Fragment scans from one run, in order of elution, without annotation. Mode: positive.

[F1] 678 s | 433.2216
strong (>30%): 433.220
medium (5-30%): 415.212
weak (<5%): 81.071 95.086 107.086 109.065 109.101 119.086 121.065 123.081 135.081 147.081 159.081 159.117 165.091 171.117 173.096 175.076 195.117 199.112 213.127 223.112 227.107 227.143 239.107 295.170 327.159 355.190

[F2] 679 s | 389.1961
strong (>30%): 389.194
medium (5-30%): 329.173 357.168
weak (<5%): 107.086 121.065 123.081 133.102 135.081 145.101 157.101 161.096 173.096 183.117 185.097 211.112 213.127 227.107 227.143 237.128 241.123 241.159 251.143 269.154 271.282 283.133 297.149 315.159 371.184

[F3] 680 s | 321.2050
strong (>30%): 321.204
medium (5-30%): 261.128 261.164 293.154
weak (<5%): 95.086 159.081 173.096 201.127 219.117 229.123 233.133 247.111 247.133 247.148 251.143 261.112 261.148 265.122 275.143 275.180 279.138 279.174 289.143 289.179 293.117 293.190 303.141 303.175

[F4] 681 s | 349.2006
strong (>30%): 349.199
weak (<5%): 93.071 95.086 135.081 143.086 159.080 159.117 173.096 183.117 187.112 201.128 215.107 225.128 229.123 261.128 271.133 271.169 275.143 275.180 289.122 289.143 289.159 289.180 303.176 317.175 321.148 321.187 331.173

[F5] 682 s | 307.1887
strong (>30%): 307.188
weak (<5%): 107.086 119.086 137.096 159.081 211.112 215.107 219.117 233.132 237.127 247.112 247.133 247.148 247.170 251.106 251.143 261.127 261.163 265.122 265.158 271.170 275.128 275.164 279.138 279.174 289.122 289.158 303.332

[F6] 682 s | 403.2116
strong (>30%): 403.210
medium (5-30%): 371.183
weak (<5%): 93.071 95.086 105.070 109.065 109.102 121.040 121.102 135.081 157.102 187.112 199.112 209.133 223.149 225.128 241.122 269.154 283.133 297.149 297.185 311.128 311.165 325.180 343.153 343.191 371.149 385.204

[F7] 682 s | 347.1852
strong (>30%): 347.183
medium (5-30%): 287.164
weak (<5%): 95.086 133.101 171.117 175.112 185.096 195.117 199.111 227.107 227.143 231.102 237.127 241.123 255.138 259.132 269.154 273.148 287.127 287.143 301.143 303.341 305.153 315.122 315.158 319.169 329.172 329.209

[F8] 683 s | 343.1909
strong (>30%): 343.190
medium (5-30%): 209.133 223.148 255.138 269.118 269.154 283.133 283.169 297.148 297.186 311.129 311.164 325.143 325.180
weak (<5%): 121.065 145.102 195.117 211.112 213.128 223.112 227.144 237.128 241.122 251.107 251.144 265.123 265.158 325.216

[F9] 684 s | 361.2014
strong (>30%): 361.199
medium (5-30%): 329.174
weak (<5%): 119.086 145.101 149.096 157.101 171.117 173.096 185.096 213.127 227.107 227.143 241.122 255.138 269.116 269.154 283.132 283.169 287.164 297.148 301.143 301.159 301.180 303.332 315.195 329.138 343.153 343.190

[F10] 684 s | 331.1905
strong (>30%): 331.189
medium (5-30%): 211.112 225.127 243.138 257.154 271.132 271.170 285.185 289.179 313.179
weak (<5%): 121.102 157.102 171.117 183.117 197.096 197.133 211.148 215.107 229.123 239.143 253.123 257.116 285.149 299.127 299.163 303.193 303.334 313.142

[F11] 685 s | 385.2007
strong (>30%): 385.200
medium (5-30%): 307.169 311.163 325.143 325.179 339.196 353.137 353.174 367.190 367.226
weak (<5%): 107.086 119.086 121.102 133.102 187.112 195.117 223.111 223.149 225.127 251.143 265.123 265.159 279.138 293.117 293.153 297.148 303.331 325.216

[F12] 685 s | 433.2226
strong (>30%): 433.220
weak (<5%): 93.070 107.086 109.065 109.102 119.086 121.101 133.101 135.080 145.101 149.097 157.101 161.096 171.117 175.076 183.117 187.112 189.091 197.096 197.132 203.107 207.117 211.112 225.127 267.138 285.148 359.184 373.201

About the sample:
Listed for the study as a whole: Synechococcus, environmental samples
Acquired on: Orbitrap QExactive HF
Preparation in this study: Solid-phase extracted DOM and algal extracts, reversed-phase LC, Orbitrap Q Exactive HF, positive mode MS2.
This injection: material: marine DOM
Data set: DOM Interlab-LCMS 2021 - lab15
Keywords: DOM, Interlab Study
